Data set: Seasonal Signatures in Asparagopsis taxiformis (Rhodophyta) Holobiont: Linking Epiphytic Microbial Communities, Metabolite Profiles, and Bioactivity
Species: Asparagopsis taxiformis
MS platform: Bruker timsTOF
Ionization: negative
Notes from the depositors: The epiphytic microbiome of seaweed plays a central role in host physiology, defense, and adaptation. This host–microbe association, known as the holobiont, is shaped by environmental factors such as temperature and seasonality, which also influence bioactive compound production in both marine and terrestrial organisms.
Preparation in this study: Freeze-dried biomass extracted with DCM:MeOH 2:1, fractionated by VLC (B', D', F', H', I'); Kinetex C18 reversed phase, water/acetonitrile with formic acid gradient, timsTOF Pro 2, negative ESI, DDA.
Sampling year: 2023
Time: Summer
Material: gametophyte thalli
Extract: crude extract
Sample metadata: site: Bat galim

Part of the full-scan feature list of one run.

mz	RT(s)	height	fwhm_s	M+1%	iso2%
298.6859	40	1.9e3	7	-	-
178.8447	42	2.7e3	11	-	-
180.8425	42	2.6e3	10	-	-
446.7717	42	1.5e3	8	-	-
255.2339	42	1.4e3	9	-	-
442.6789	43	1.5e3	6	-	-
444.7742	43	1.5e3	8	-	-
213.8512	45	3.2e3	17	-	-
104.9752	46	1.6e3	16	-	-
346.9277	46	1.4e3	6	-	-
718.3178	46	1.3e3	16	-	-
404.7811	48	2.5e3	16	-	-
112.9859	48	1.7e3	20	-	-
246.8265	48	1.5e3	10	-	-
406.7795	51	2.4e3	19	-	-
102.9862	54	2.0e3	17	-	-
390.6625	56	1.7e3	10	-	-
252.7524	56	1.1e3	12	-	-
254.8181	58	2.2e3	37	-	-
271.8448	58	2.0e3	34	-	-
299.8761	59	1.8e3	32	-	-
440.6459	60	2.4e3	36	-	-
439.6480	62	1.4e3	21	-	-
436.6500	66	3.2e3	29	-	-
563.5552	73	1.7e3	18	-	-
148.9621	76	1.4e3	6	-	-
112.9857	85	1.3e3	14	-	-
166.8977	93	1.6e3	15	-	-
162.9121	96	1.7e3	34	-	-
244.9322	97	2.8e3	40	-	-
112.9859	98	1.6e3	22	-	-
148.9623	102	1.4e3	23	-	-
446.6411	103	1.9e3	70	-	-
132.9829	108	1.2e3	7	-	-
172.8838	121	1.4e3	20	-	-
218.8315	122	1.7e3	86	-	-
280.9054	132	1.3e3	23	-	-
288.8878	133	1.3e3	9	-	-
116.9506	135	1.3e3	11	-	-
100.9732	138	1.7e3	45	-	-
296.7422	153	2.4e3	141	-	-
298.7401	153	1.1e3	7	-	-
294.7440	156	2.6e3	142	-	-
147.9524	161	1.3e3	20	-	-
116.9505	164	1.2e3	16	-	-
118.9538	165	1.4e3	13	-	-
156.9434	170	1.8e3	82	-	-
100.9731	170	1.2e3	11	-	-
176.9366	170	1.1e3	9	-	-
255.2338	173	1.3e3	7	-	-
202.0274	174	1.3e3	11	-	-
118.9536	175	1.3e3	6	-	-
202.0276	187	1.1e3	6	-	-
398.7109	188	1.2e3	10	-	-
264.9260	195	1.2e3	6	-	-
156.9435	197	1.6e3	46	-	-
218.8316	197	1.0e3	7	-	-
332.7192	214	1.3e3	20	-	-
248.8152	217	1.7e3	64	-	-
218.8315	217	1.0e3	7	-	-
192.8791	219	3.0e3	34	-	-
138.8756	219	1.4e3	10	-	-
196.8732	220	2.3e3	30	-	-
358.7165	221	2.0e3	136	-	-
246.9292	225	2.5e3	81	-	-
118.9539	225	1.5e3	56	-	-
354.7207	237	3.2e3	133	-	-
274.7942	237	1.5e3	18	-	-
288.8877	238	2.2e3	226	-	-
332.7197	238	1.5e3	9	-	-
306.8982	239	1.1e3	6	-	-
400.7084	240	1.8e3	118	-	-
116.9509	242	1.1e3	9	-	-
398.7109	245	1.8e3	64	-	-
118.8906	245	1.6e3	13	-	-
136.8777	245	1.4e3	13	-	-
216.8331	249	1.3e3	9	-	-
242.8208	251	2.7e3	24	-	-
138.8754	256	1.7e3	77	-	-
420.1885	258	3.2e3	7	-	-
360.7372	261	1.9e3	14	-	-
358.7393	262	1.9e3	24	-	-
434.8445	263	1.7e3	63	-	-
394.8518	268	2.6e3	137	-	-
350.8712	271	1.4e3	16	-	-
510.5875	272	3.2e3	10	-	-
506.5916	272	1.9e3	9	-	-
512.5857	273	1.8e3	9	-	-
508.5900	274	2.9e3	13	-	-
306.8980	274	1.3e3	11	-	-
156.9435	275	1.8e3	116	-	-
144.0457	277	2.5e3	13	-	-
182.9891	279	1.5e3	16	-	-
500.8159	279	1.3e3	14	-	-
328.8802	280	3.2e3	188	-	-
179.0353	285	2.6e3	11	-	-
442.6618	285	1.6e3	10	-	-
282.8269	286	2.1e3	10	-	-
278.8307	287	2.8e3	8	-	-
440.6634	287	2.7e3	10	-	-
